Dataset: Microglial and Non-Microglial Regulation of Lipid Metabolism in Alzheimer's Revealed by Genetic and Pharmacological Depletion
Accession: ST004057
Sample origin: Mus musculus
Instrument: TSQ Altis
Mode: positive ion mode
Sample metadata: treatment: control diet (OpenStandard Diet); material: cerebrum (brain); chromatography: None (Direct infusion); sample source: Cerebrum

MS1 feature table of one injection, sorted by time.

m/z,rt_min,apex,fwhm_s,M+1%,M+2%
877.0,5.88,2.3e5,11,-,-
653.9,5.88,2.0e5,5,-,-
966.7,5.88,2.0e5,6,-,-
611.4,5.89,4.3e5,312,-,-
931.8,5.89,3.0e5,19,-,-
960.7,5.89,2.8e5,30,-,-
719.3,5.89,2.5e5,8,73,-
969.4,5.89,1.9e5,14,-,-
689.7,5.91,3.9e5,11,-,-
905.7,5.91,3.3e5,70,-,-
861.3,5.91,2.6e5,12,-,-
988.7,5.91,2.3e5,4,-,-
962.8,5.91,2.1e5,34,-,-
974.2,5.91,1.9e5,25,-,-
674.5,5.92,4.2e5,38,-,-
640.4,5.92,2.9e5,19,-,-
950.8,5.92,2.1e5,32,-,-
874.3,5.92,1.7e5,6,-,-
713.3,5.93,2.8e5,6,-,-
677.0,5.93,2.4e5,5,-,-
726.6,5.95,2.9e5,35,-,-
660.9,5.95,2.8e5,5,-,-
612.7,5.95,2.0e5,5,-,-
982.8,5.95,1.9e5,38,-,-
969.8,5.96,3.8e5,62,-,-
834.3,5.96,3.4e5,6,-,-
939.8,5.96,3.2e5,56,-,-
663.2,5.96,3.2e5,22,-,-
972.9,5.96,2.1e5,50,-,-
954.6,5.96,1.7e5,5,-,-
945.2,5.96,1.5e5,7,-,-
936.0,5.97,4.1e5,8,-,-
607.9,5.97,1.5e5,15,-,-
917.3,5.97,1.5e5,6,-,-
853.8,5.99,7.6e5,54,-,-
876.7,5.99,3.2e5,6,-,-
951.8,5.99,2.3e5,50,-,-
958.5,5.99,1.8e5,10,-,-
971.2,5.99,1.5e5,6,-,-
717.6,6.00,4.9e5,317,-,-
